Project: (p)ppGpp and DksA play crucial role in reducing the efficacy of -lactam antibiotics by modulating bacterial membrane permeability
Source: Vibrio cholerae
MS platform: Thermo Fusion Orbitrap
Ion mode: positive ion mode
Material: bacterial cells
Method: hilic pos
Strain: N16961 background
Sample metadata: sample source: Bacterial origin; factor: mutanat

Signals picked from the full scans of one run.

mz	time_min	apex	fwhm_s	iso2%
304.300	0.13	9.2e3	7	-
316.727	0.13	7.2e3	11	-
118.123	0.13	5.0e3	21	-
453.168	0.16	7.2e4	7	-
473.265	0.16	6.3e4	7	-
376.260	0.16	3.2e4	9	-
416.215	0.16	1.3e4	7	-
226.821	0.16	7.1e3	7	-
403.111	0.16	6.1e3	25	-
446.591	0.16	5.8e3	14	-
491.268	0.19	5.7e3	12	-
294.834	0.31	5.8e3	46	-
388.731	0.31	5.5e3	23	-
663.435	0.34	5.1e3	34	-
985.149	0.37	5.3e3	28	-
314.217	0.40	8.3e3	43	-
226.159	0.40	5.9e3	28	-
293.175	0.43	8.5e3	37	-
136.105	0.46	7.6e3	37	-
139.075	0.46	5.5e3	21	-
267.172	0.49	5.1e3	21	-
894.408	0.49	5.1e3	23	-
199.206	0.52	6.5e3	32	-
553.560	0.55	5.3e3	27	-
283.225	0.58	7.4e3	37	-
388.342	0.58	6.3e3	30	-
427.378	0.58	5.5e3	34	-
137.107	0.58	5.0e3	35	-
686.201	0.60	5.3e3	39	-
280.163	0.63	7.8e3	37	-
676.403	0.63	7.5e3	25	-
299.054	0.63	5.1e3	35	-
429.240	0.66	5.2e3	23	-
277.265	0.69	1.1e4	25	-
409.272	0.69	7.7e3	28	-
263.249	0.69	5.1e3	11	-
813.720	0.72	5.6e3	30	-
133.086	0.72	5.3e3	35	-
273.167	0.72	5.1e3	18	-
99.117	0.72	5.0e3	27	-
282.279	0.75	6.6e3	46	-
314.799	0.75	5.7e3	37	-
860.534	0.75	5.4e3	25	-
764.349	0.75	5.3e3	30	-
224.793	0.75	5.1e3	16	-
768.307	0.78	5.3e3	11	-
491.268	0.78	5.2e3	25	-
414.215	0.84	8.5e3	9	-
682.487	0.84	5.8e3	21	-
387.137	0.87	5.9e4	7	-
583.305	0.87	5.7e4	7	-
663.454	0.87	5.7e4	7	-
563.208	0.87	3.0e4	7	-
697.421	0.90	5.6e4	5	-
672.343	0.90	5.5e4	7	-
408.368	0.90	5.1e4	7	-
650.476	0.90	4.8e4	7	-
655.316	0.90	4.3e4	7	-
357.240	0.90	3.5e4	7	-
375.079	0.90	3.4e4	9	-
373.121	0.90	3.2e4	7	-
519.179	0.90	2.5e4	7	-
347.316	0.90	1.5e4	11	-
508.319	0.90	1.2e4	7	-
548.346	0.93	4.1e4	7	-
813.504	0.93	2.6e4	7	-
539.276	0.93	2.5e4	7	-
708.517	0.93	1.7e4	5	-
577.520	0.96	6.5e4	7	-
743.484	0.96	6.2e4	7	-
805.570	0.96	5.5e4	7	-
762.528	0.96	5.1e4	7	-
706.502	0.96	4.5e4	7	-
769.499	0.96	4.2e4	7	-
777.539	0.96	4.1e4	7	-
311.258	0.96	3.5e4	7	-
603.535	0.96	2.8e4	7	-
732.518	0.96	2.1e4	7	-
731.426	0.99	7.1e4	7	-
684.482	0.99	6.9e4	7	-
733.442	0.99	6.4e4	7	-
683.463	0.99	3.5e4	5	-
780.538	0.99	1.3e4	7	-
797.414	1.02	5.8e4	9	-
578.039	1.02	4.9e4	7	-
795.398	1.02	3.0e4	5	-
823.429	1.02	2.4e4	9	-
662.476	1.05	6.4e4	9	-
583.879	1.05	5.7e4	7	-
507.270	1.05	5.1e4	16	-
501.285	1.08	6.0e4	5	-
539.240	1.08	5.6e4	7	-
429.244	1.08	5.6e4	7	-
355.284	1.08	4.2e4	7	-
350.326	1.08	3.2e4	7	-
133.065	1.10	6.6e4	7	-
499.269	1.10	6.5e4	7	-
279.123	1.10	6.5e4	7	-
331.284	1.10	6.1e4	7	-
291.194	1.10	6.1e4	7	-
528.295	1.10	6.0e4	7	-
716.552	1.10	5.8e4	7	-
445.637	1.10	5.1e4	9	-
353.196	1.10	4.5e4	11	-
667.951	1.10	4.1e4	9	-
348.311	1.10	3.7e4	7	-
263.128	1.10	3.4e4	7	-
432.346	1.13	7.1e4	7	-
288.196	1.13	6.2e4	7	-
615.455	1.13	6.0e4	5	-
746.562	1.13	5.9e4	5	-
127.039	1.13	5.5e4	7	-
351.244	1.13	4.9e4	7	-
286.180	1.13	4.9e4	11	-
551.144	1.13	4.7e4	9	-
299.149	1.13	4.6e4	7	-
526.410	1.13	4.5e4	5	-
118.065	1.13	4.0e4	7	-
298.274	1.13	3.9e4	9	-
593.442	1.13	3.8e4	7	-
515.264	1.13	2.9e4	7	-
703.507	1.16	6.3e4	5	-
730.230	1.16	5.8e4	9	-
443.277	1.16	5.4e4	7	-
637.468	1.16	5.0e4	5	-
513.319	1.16	5.0e4	7	-
725.520	1.16	4.9e4	7	-
431.207	1.16	4.8e4	7	-
667.478	1.16	4.2e4	7	-
748.036	1.16	3.9e4	7	-
645.466	1.16	3.2e4	7	-
533.276	1.16	2.6e4	14	-
469.162	1.19	5.6e4	7	-
429.191	1.19	5.3e4	9	-
260.165	1.19	4.1e4	9	-
459.250	1.19	3.6e4	12	-
733.519	1.19	3.1e4	12	-
447.251	1.22	5.3e4	7	-
139.915	1.22	4.7e4	7	-
500.298	1.22	4.6e4	7	-
123.080	1.22	2.7e4	7	-
777.544	1.22	2.6e4	7	-
456.793	1.22	2.4e4	7	-
629.401	1.22	1.9e4	7	-
101.060	1.22	1.2e4	9	-
406.785	1.25	6.6e4	9	-
345.131	1.25	6.2e4	7	-
332.280	1.25	4.5e4	12	-
244.191	1.25	3.4e4	7	-
360.238	1.25	2.0e4	14	-
289.141	1.25	1.8e4	7	-
367.238	1.25	1.7e4	7	-
774.528	1.28	3.6e4	7	-
231.099	1.28	2.9e4	30	-
548.374	1.28	2.1e4	9	-
315.204	1.28	1.6e4	7	-
729.466	1.31	7.0e4	5	-
748.513	1.31	4.6e4	7	-
181.027	1.31	4.3e4	9	-
601.370	1.31	3.6e4	9	-
746.497	1.31	2.7e4	7	-
549.488	1.31	1.4e4	9	-
300.290	1.34	7.4e4	7	-
393.240	1.34	6.3e4	7	-
262.238	1.34	4.7e4	11	-
428.277	1.34	3.4e4	9	-
402.217	1.34	3.1e4	12	-
318.191	1.34	2.4e4	14	-
437.313	1.34	1.6e4	9	-
562.343	1.37	7.1e4	5	-
608.385	1.37	7.0e4	5	-
694.422	1.37	6.1e4	5	-
650.897	1.37	5.7e4	5	-
300.202	1.37	5.4e4	18	-
478.197	1.37	5.3e4	7	-
242.284	1.37	5.1e4	5	-
453.209	1.37	4.8e4	5	-
672.910	1.37	4.7e4	5	-
604.354	1.37	4.5e4	5	-
390.358	1.37	4.3e4	7	-
504.348	1.37	4.1e4	7	-
583.255	1.37	3.7e4	7	-
260.259	1.37	3.4e4	7	-
496.304	1.37	3.2e4	7	-
660.860	1.37	3.1e4	5	-
645.937	1.37	3.1e4	7	-
445.288	1.37	3.0e4	7	-
509.177	1.37	2.9e4	5	-
379.249	1.37	2.8e4	9	-
387.322	1.37	2.3e4	7	-
283.175	1.37	2.3e4	7	-
572.808	1.37	2.0e4	7	-
316.176	1.37	1.8e4	16	-
419.256	1.37	1.7e4	9	-
528.189	1.40	6.5e4	7	-
514.231	1.40	5.0e4	7	-
365.157	1.40	3.4e4	9	-
321.131	1.40	3.3e4	12	-
156.138	1.40	3.3e4	9	-
540.832	1.40	3.1e4	7	-
